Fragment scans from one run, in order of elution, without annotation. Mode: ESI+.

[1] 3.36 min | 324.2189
324.2224 : 100
149.0233 : 58
279.1535 : 20
307.2091 : 15
205.0831 : 10
263.9782 : 6
146.0618 : 6
113.0622 : 6
307.2462 : 4
289.1658 : 4
279.1025 : 4
205.0762 : 4
88.1101 : 2
307.2338 : 2
109.0938 : 1

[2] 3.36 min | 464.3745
464.3741 : 100
74.0975 : 42
446.3605 : 11
446.3809 : 11
405.2379 : 6
429.0967 : 4
404.3616 : 4
447.3717 : 3
400.3718 : 3
178.0898 : 3
418.3727 : 3
223.0637 : 2
429.3775 : 2
327.0313 : 2
447.3398 : 1
447.3808 : 1
177.0933 : 1
171.1370 : 1

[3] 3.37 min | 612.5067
612.5095 : 100
595.4819 : 18
279.2334 : 5
133.0850 : 3
595.5246 : 3
177.1108 : 2
595.5119 : 2
559.4658 : 2
577.5048 : 2
405.3857 : 2
559.5073 : 1
513.4623 : 1
301.1364 : 1
571.2448 : 1
313.2999 : 1
487.0780 : 1
353.2284 : 1
89.0616 : 1

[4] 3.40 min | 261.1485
98.9759 : 100
99.9803 : 41
141.0081 : 39
141.0373 : 39
140.0058 : 36
201.0655 : 35
220.0556 : 24
159.0284 : 23
201.0176 : 17
158.9988 : 15
208.1772 : 12
244.1267 : 6
159.9958 : 5

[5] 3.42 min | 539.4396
495.2989 : 100
495.3213 : 92
261.1028 : 60
261.1136 : 48
453.2779 : 48
504.3944 : 34
479.2554 : 33
481.2272 : 16
481.2737 : 16
479.2230 : 16
115.0569 : 8

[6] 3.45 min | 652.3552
652.3550 : 100
88.1125 : 12
592.3857 : 2
635.3766 : 2
261.1080 : 1
617.5089 : 1
616.1694 : 1
635.3313 : 1
414.2701 : 1
592.4604 : 1
262.1140 : 1
634.4794 : 1

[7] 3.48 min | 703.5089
703.5094 : 100
301.1406 : 18
425.3232 : 15
184.0734 : 8
694.9916 : 4
413.2658 : 3
645.4650 : 2
643.2209 : 2
617.1698 : 2
616.1909 : 2
643.3046 : 1
643.4021 : 1
133.0814 : 1
643.3516 : 1
686.3684 : 1
643.4582 : 1
686.5293 : 1
177.0980 : 1

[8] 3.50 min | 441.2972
441.3020 : 100
383.3169 : 15
406.3809 : 12
59.0629 : 11
424.3990 : 11
321.2109 : 10
423.2919 : 5
423.3333 : 5
380.9635 : 5
380.9429 : 4
381.1265 : 4
424.3578 : 4
424.2449 : 3
381.2259 : 2
88.1131 : 2
363.3441 : 2
322.2466 : 2
163.1206 : 2

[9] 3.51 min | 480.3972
480.3996 : 100
88.1123 : 36
463.3983 : 35
89.1171 : 16
167.9926 : 8
462.2516 : 5
89.0657 : 3
177.1018 : 3
133.0873 : 3
239.1498 : 3
463.2914 : 2
427.3479 : 2
439.3215 : 2
439.3329 : 2
462.4005 : 2
403.3515 : 2
445.3536 : 2
90.1208 : 2

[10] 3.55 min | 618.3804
618.3767 : 100
88.1124 : 25
441.3224 : 7
455.3480 : 7
583.4818 : 6
340.3562 : 5
559.1736 : 5
609.9161 : 4
583.3979 : 4
254.1445 : 3
600.4673 : 3
177.1119 : 2
559.1848 : 2
531.3583 : 2
450.8835 : 2
59.0632 : 2
415.3145 : 2
531.2751 : 2

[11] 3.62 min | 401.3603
383.3526 : 100
109.1020 : 51
365.3417 : 42
127.1117 : 11
67.0569 : 8
239.2345 : 5
341.1014 : 3
384.3566 : 3
88.1115 : 3
81.0734 : 2

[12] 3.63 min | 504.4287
428.3658 : 100
504.4293 : 81
446.3744 : 60
469.3510 : 30
391.2812 : 8
165.0907 : 8
149.0238 : 6
313.2740 : 5
443.9769 : 3
487.3564 : 3
59.0620 : 3
337.2222 : 3
327.2948 : 3
487.2830 : 2
444.2760 : 2

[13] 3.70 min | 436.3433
436.3427 : 100
391.2865 : 39
149.0236 : 27
419.3709 : 23
377.1293 : 11
261.0425 : 8
167.0347 : 7
261.1517 : 4
401.3398 : 4
279.1594 : 3
195.1246 : 3
217.0526 : 3
419.2426 : 3
418.3472 : 2
88.1104 : 2
127.1499 : 2
419.2802 : 2
418.3905 : 2

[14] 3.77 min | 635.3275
635.3265 : 100
579.2651 : 17
523.2062 : 14
219.1720 : 4
467.1389 : 3
618.4041 : 3
59.0623 : 3
467.1243 : 2
618.4310 : 2
271.2046 : 2
335.1697 : 2
163.1076 : 2
361.1023 : 2
305.0338 : 2
223.0571 : 1
618.4714 : 1
163.1174 : 1
575.3982 : 1

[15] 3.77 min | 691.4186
413.2670 : 100
691.4188 : 36
301.1403 : 34

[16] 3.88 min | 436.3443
436.3430 : 100
391.2825 : 60
149.0226 : 45
377.1244 : 23
419.3632 : 12
167.0332 : 7
377.1042 : 5
279.1418 : 4
279.1610 : 4
418.3704 : 3
204.1311 : 2
113.1274 : 2
88.1069 : 2

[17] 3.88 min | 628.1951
371.1020 : 100
355.0696 : 85
628.1956 : 75
445.1213 : 29
223.0632 : 25
281.0493 : 18
341.0202 : 18
266.9994 : 16
429.0885 : 16
297.0836 : 9
593.1595 : 7
611.1724 : 7
207.0318 : 6
241.0751 : 4
611.3272 : 3

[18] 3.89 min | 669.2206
669.2257 : 100
59.0622 : 11
279.0943 : 4
301.1414 : 2
651.1661 : 2
609.2348 : 2
609.3829 : 1
184.0661 : 1
607.0003 : 1

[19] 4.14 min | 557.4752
419.4319 : 100
437.4398 : 74
465.4386 : 55
413.2663 : 45
371.2273 : 30
497.2031 : 28
167.1557 : 18
522.4490 : 17
311.2952 : 16
539.4743 : 15
372.2447 : 15
540.4533 : 14
521.4590 : 14
539.4989 : 12
59.0642 : 12
269.2620 : 12
301.1396 : 10
521.4367 : 10

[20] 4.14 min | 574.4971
557.4734 : 100
437.4372 : 97
279.1598 : 88
574.4914 : 68
465.4309 : 49
149.0224 : 45
419.4258 : 39
205.0860 : 36
539.4675 : 34
521.4505 : 11
401.4146 : 7
339.3257 : 4
367.3438 : 3
311.2982 : 3
296.1818 : 3
227.1942 : 3
269.2489 : 3
363.3637 : 3

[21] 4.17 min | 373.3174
373.3224 : 100
356.1150 : 63
129.0561 : 41
261.1893 : 32
112.0466 : 27
356.3274 : 25
88.1152 : 20
331.1886 : 19
271.9443 : 18
130.0618 : 15
71.0847 : 11
356.1264 : 10
356.2047 : 10
263.2394 : 9
243.1981 : 8
356.2180 : 5
356.0089 : 5
101.0642 : 3

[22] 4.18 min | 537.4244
537.4189 : 100
59.0624 : 16
504.1031 : 2
147.0933 : 2
416.0566 : 1

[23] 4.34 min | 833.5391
833.5455 : 100
704.3973 : 11
219.1743 : 10
686.3892 : 6
542.2788 : 4
524.2819 : 3
648.3244 : 3
669.4805 : 3
760.4635 : 3
760.4283 : 2
798.4890 : 2
441.3071 : 2
163.1130 : 2
669.5211 : 1
380.1840 : 1
468.2276 : 1
816.4913 : 1
362.1677 : 1

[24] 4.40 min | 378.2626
378.2582 : 100
100.1107 : 64
83.0859 : 12
149.0201 : 7
167.0298 : 4
325.2097 : 3
256.9698 : 2
59.0675 : 2

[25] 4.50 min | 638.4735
301.1409 : 100
621.3104 : 63
638.4741 : 22
360.3239 : 7
582.1108 : 3
377.0923 : 3

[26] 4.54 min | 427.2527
427.2571 : 100
178.9993 : 22
164.9831 : 10
247.0623 : 10
176.9877 : 6
410.4033 : 5
180.9821 : 4
88.1111 : 3
261.0814 : 3
329.1461 : 3
219.0267 : 3
410.3573 : 3
409.3651 : 3
194.9962 : 3
408.9675 : 2
392.3760 : 2
382.9666 : 2
409.3837 : 1

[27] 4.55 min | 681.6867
621.3110 : 100
344.3524 : 61
681.6940 : 17
621.4398 : 7
664.4562 : 6
622.3099 : 5
565.2679 : 5
509.1739 : 4
509.1995 : 4
621.3542 : 4
343.3584 : 3
565.2479 : 3
271.1967 : 2
377.0877 : 2

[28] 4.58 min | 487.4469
487.4481 : 100
59.0633 : 29
427.2533 : 17
97.0753 : 13
469.3705 : 13
431.1401 : 11
392.3541 : 6
209.0785 : 6
438.3940 : 5
452.4329 : 4
137.0944 : 4
347.2477 : 4
469.3491 : 4
485.8802 : 3
209.0948 : 3
133.0943 : 3
367.2874 : 3
265.1978 : 2

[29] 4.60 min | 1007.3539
1007.3617 : 100
895.2351 : 26
951.3003 : 18
479.0830 : 2
617.1821 : 1
617.1987 : 1
315.0576 : 1

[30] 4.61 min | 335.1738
271.2091 : 100
243.1740 : 73
215.1420 : 72
223.0581 : 49
159.0867 : 34
149.0228 : 33
256.9659 : 27
205.0420 : 25
279.1026 : 20
256.9729 : 19
279.1302 : 15
279.1158 : 12
283.1569 : 10
149.0404 : 7
57.0734 : 3

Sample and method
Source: Homo sapiens
Study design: Plasma from bariatric weight loss clinic patients with different glycemic status (normoglycemic, pre-diabetic, diabetic) and with or without neuropathy was profiled by untargeted metabolomics. The design allows comparing glycemic groups and neuropathy status.
Sample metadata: neuropathy: present; method: reversed-phase LC-MS positive mode QTOF; clinical group: diabetic; material: plasma
Project: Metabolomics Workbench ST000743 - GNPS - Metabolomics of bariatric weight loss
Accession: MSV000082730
